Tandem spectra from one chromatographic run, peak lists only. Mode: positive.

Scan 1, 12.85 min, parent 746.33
(335.160,14%)
(502.543,1%)
(520.257,82%)
(619.374,3%)
(713.848,9%)
(714.547,100%)
(727.416,1%)
(728.359,2%)

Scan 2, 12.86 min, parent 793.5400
(364.172,2%)
(376.313,3%)
(416.352,2%)
(452.336,5%)
(475.438,6%)
(489.370,2%)
(501.395,4%)
(533.364,100%)
(534.471,25%)
(535.388,7%)
(536.398,4%)
(567.358,6%)
(604.398,2%)
(605.495,2%)
(676.424,26%)
(677.474,11%)
(692.353,3%)
(694.490,4%)
(708.667,4%)
(735.453,42%)
(736.432,20%)
(737.376,2%)
(743.630,2%)
(748.440,2%)
(749.676,2%)
(750.467,2%)
(761.504,6%)
(762.528,2%)

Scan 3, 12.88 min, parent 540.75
(298.088,14%)
(308.247,17%)
(310.661,14%)
(330.258,13%)
(349.344,15%)
(369.434,14%)
(391.052,17%)
(401.109,33%)
(405.131,100%)
(424.178,14%)
(425.255,42%)
(426.095,15%)
(433.192,23%)
(458.311,20%)
(461.348,31%)
(476.006,45%)
(476.769,34%)
(481.503,14%)
(482.844,28%)
(491.472,25%)
(502.441,16%)
(504.327,36%)
(505.093,60%)
(508.152,17%)
(513.484,20%)
(522.419,61%)
(523.418,24%)
(531.581,27%)

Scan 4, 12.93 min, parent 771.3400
(360.018,13%)
(545.180,43%)
(623.005,1%)
(644.401,1%)
(739.494,100%)
(753.090,4%)

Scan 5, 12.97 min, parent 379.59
(137.979,2%)
(142.150,1%)
(170.103,6%)
(186.094,1%)
(188.072,28%)
(189.125,4%)
(198.934,1%)
(205.016,19%)
(206.098,2%)
(227.130,3%)
(247.214,1%)
(266.245,3%)
(328.052,1%)
(342.105,1%)
(343.370,1%)
(346.218,2%)
(347.160,3%)
(354.342,100%)
(356.384,2%)
(362.678,2%)
(368.721,1%)
(370.367,68%)

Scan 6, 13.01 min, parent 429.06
(192.088,3%)
(248.892,4%)
(289.073,4%)
(290.680,2%)
(293.258,38%)
(301.289,3%)
(302.224,5%)
(308.291,2%)
(311.172,11%)
(313.282,3%)
(315.221,3%)
(316.345,3%)
(329.226,11%)
(330.189,3%)
(331.311,2%)
(347.262,100%)
(349.330,20%)
(362.368,4%)
(369.303,3%)
(371.350,5%)
(385.115,2%)
(391.190,13%)
(392.296,8%)
(393.202,22%)
(393.823,2%)
(396.237,3%)
(399.374,6%)
(411.384,3%)

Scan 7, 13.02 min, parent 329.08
(137.171,4%)
(139.073,6%)
(147.079,3%)
(157.098,5%)
(170.798,9%)
(172.938,5%)
(174.925,17%)
(193.061,5%)
(198.920,10%)
(203.196,5%)
(219.227,9%)
(242.263,6%)
(244.976,4%)
(253.053,51%)
(257.942,5%)
(269.282,12%)
(271.200,81%)
(273.163,28%)
(282.925,5%)
(286.308,3%)
(291.093,32%)
(293.264,11%)
(296.824,16%)
(302.737,6%)
(311.185,100%)
(313.986,6%)
(315.182,6%)
(326.185,3%)

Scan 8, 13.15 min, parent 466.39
(151.024,1%)
(280.284,10%)
(281.204,2%)
(294.233,7%)
(336.183,7%)
(337.162,2%)
(347.225,11%)
(348.307,11%)
(349.121,2%)
(384.266,7%)
(385.182,8%)
(386.344,2%)
(402.233,27%)
(403.384,5%)
(427.992,3%)
(429.078,13%)
(430.154,6%)
(431.191,2%)
(434.320,100%)
(435.318,26%)

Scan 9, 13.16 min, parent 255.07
(81.089,4%)
(97.082,6%)
(121.137,2%)
(130.162,15%)
(132.951,1%)
(140.931,3%)
(149.102,2%)
(150.895,2%)
(157.113,1%)
(162.992,5%)
(166.938,3%)
(172.909,7%)
(176.934,2%)
(181.107,8%)
(189.079,3%)
(191.084,2%)
(200.992,4%)
(209.245,6%)
(213.147,17%)
(219.083,13%)
(227.281,35%)
(237.125,100%)
(240.990,2%)

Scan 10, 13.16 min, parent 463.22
(249.158,5%)
(279.204,3%)
(311.109,4%)
(314.925,1%)
(329.208,5%)
(345.150,2%)
(347.216,100%)
(348.189,1%)
(349.320,3%)
(381.292,12%)
(383.220,70%)
(391.300,2%)
(403.252,2%)
(425.305,3%)
(427.062,70%)
(427.811,5%)
(445.142,4%)

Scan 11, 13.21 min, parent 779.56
(364.246,5%)
(424.277,4%)
(517.553,5%)
(519.410,19%)
(520.638,10%)
(521.373,14%)
(533.443,13%)
(535.306,23%)
(536.340,10%)
(553.326,13%)
(559.290,8%)
(567.304,21%)
(657.391,17%)
(658.380,7%)
(662.411,50%)
(663.517,16%)
(666.554,5%)
(673.463,16%)
(676.504,12%)
(680.431,8%)
(694.526,9%)
(695.464,6%)
(720.785,18%)
(721.489,100%)
(722.447,37%)
(747.558,25%)
(748.492,12%)
(761.577,5%)

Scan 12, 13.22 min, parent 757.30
(342.252,3%)
(356.382,1%)
(360.105,28%)
(374.029,9%)
(484.994,2%)
(513.227,5%)
(527.363,4%)
(531.124,34%)
(545.179,37%)
(620.951,2%)
(630.287,2%)
(644.456,5%)
(652.364,1%)
(665.850,1%)
(670.396,1%)
(693.286,4%)
(711.403,1%)
(724.906,9%)
(725.506,100%)
(738.462,4%)
(739.311,35%)

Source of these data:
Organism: Hyalidium penicilliforme
Acquired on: LTQ Advantage Max spectrometer
Method: LTQ Advantage Max
Title: Cyanobacteria, Hyalidium penicilliforme
